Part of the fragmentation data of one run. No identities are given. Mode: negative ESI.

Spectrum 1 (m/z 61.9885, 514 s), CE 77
Mass  Rel. Int.
45.9936  0.07
61.9885  1.00

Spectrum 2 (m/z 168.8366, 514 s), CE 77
Mass  Rel. Int.
47.9489  0.08
62.3891  0.07
63.5525  0.08
96.0575  0.08
129.3926  0.08
168.8368  1.00

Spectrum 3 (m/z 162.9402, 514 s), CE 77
Mass  Rel. Int.
61.9885  1.00
75.8658  0.09
80.0542  0.11
81.2375  0.12
94.3694  0.11
135.7550  0.12

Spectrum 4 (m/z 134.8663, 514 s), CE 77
Mass  Rel. Int.
40.0094  0.03
99.9260  0.08
134.8657  1.00

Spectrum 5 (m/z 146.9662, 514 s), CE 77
Mass  Rel. Int.
45.9936  0.04
61.9885  1.00

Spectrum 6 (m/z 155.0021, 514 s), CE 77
Mass  Rel. Int.
46.3585  1.00
119.6245  0.98

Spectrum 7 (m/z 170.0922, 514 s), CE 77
Mass  Rel. Int.
72.0093  0.36
134.8653  0.44
153.0659  1.00
170.0929  0.60

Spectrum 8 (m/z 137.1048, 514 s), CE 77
Mass  Rel. Int.
45.9403  0.06
99.9264  0.07
137.1049  1.00

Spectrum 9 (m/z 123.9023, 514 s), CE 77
Mass  Rel. Int.
42.3551  0.06
114.0840  0.06
121.7208  0.06
123.9024  1.00

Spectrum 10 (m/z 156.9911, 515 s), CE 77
Mass  Rel. Int.
59.0140  1.00

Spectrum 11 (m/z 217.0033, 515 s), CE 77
Mass  Rel. Int.
59.0140  1.00
131.2581  0.02
174.9925  0.28
217.0035  0.08

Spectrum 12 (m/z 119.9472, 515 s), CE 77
Mass  Rel. Int.
61.9885  1.00
77.9810  0.08

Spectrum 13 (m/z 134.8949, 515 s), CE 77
Mass  Rel. Int.
83.9508  0.05
99.9259  0.13
134.8948  1.00

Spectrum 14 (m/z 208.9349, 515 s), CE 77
Mass  Rel. Int.
76.8789  0.97
94.5765  1.00

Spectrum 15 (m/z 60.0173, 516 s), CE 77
Mass  Rel. Int.
60.0174  1.00

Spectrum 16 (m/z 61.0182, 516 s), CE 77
Mass  Rel. Int.
40.0577  0.01
50.9582  0.01
51.9310  0.01
61.0182  1.00

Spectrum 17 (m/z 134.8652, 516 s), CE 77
Mass  Rel. Int.
65.0145  0.03
67.9501  0.04
99.9262  0.07
134.8657  1.00

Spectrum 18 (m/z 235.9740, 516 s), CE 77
Mass  Rel. Int.
52.8814  0.11
54.4112  0.13
54.7682  0.13
59.0140  1.00
59.7182  0.11
109.7791  0.12
192.1146  0.14

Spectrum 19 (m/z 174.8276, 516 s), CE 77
Mass  Rel. Int.
73.9404  0.15
174.8288  1.00

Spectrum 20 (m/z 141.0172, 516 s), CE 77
Mass  Rel. Int.
59.0140  1.00

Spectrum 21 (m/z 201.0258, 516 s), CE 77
Mass  Rel. Int.
59.0140  1.00
157.0359  0.07
201.0263  0.05

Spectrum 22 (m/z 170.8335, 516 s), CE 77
Mass  Rel. Int.
81.0535  0.04
104.9653  0.04
122.0404  0.03
135.0592  0.03
170.8336  1.00

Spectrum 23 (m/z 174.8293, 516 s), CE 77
Mass  Rel. Int.
47.0517  0.15
71.2114  0.15
90.3400  0.13
132.9243  0.14
174.8284  1.00

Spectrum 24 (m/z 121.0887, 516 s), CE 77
Mass  Rel. Int.
47.7503  0.11
62.1810  0.12
66.4796  0.11
75.8996  0.12
100.1955  0.10
121.0889  1.00

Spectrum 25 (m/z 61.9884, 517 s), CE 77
Mass  Rel. Int.
45.9936  0.07
61.9885  1.00

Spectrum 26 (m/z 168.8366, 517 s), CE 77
Mass  Rel. Int.
66.4646  0.06
76.3115  0.07
89.7206  0.07
122.9937  0.06
130.4450  0.07
141.2676  0.07
168.8366  1.00

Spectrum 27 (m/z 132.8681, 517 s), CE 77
Mass  Rel. Int.
43.0258  0.03
132.8681  1.00

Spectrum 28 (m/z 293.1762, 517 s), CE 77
Mass  Rel. Int.
71.0139  0.11
97.9729  0.10
192.1158  0.13
220.1465  0.62
221.1548  1.00
236.1064  0.64

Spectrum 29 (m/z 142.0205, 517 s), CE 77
Mass  Rel. Int.
40.9138  0.17
44.9011  0.20
59.0139  0.93
60.0173  1.00
123.9986  0.21

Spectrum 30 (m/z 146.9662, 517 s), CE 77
Mass  Rel. Int.
45.9935  0.04
61.9885  1.00

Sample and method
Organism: Escherichia coli
MS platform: Thermo Orbitrap Exploris 240
Preparation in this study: Cells quenched, chloroform/methanol/water extraction with freeze-thaw, methanol precipitation, HILIC (Z-HILIC) Vanquish UHPLC on Orbitrap Exploris 240, positive and negative ESI, data-dependent MS/MS.
Strain: clinical isolate
Time: 4 h
Dose: 4x MIC
Material: bacterial cell pellet
Data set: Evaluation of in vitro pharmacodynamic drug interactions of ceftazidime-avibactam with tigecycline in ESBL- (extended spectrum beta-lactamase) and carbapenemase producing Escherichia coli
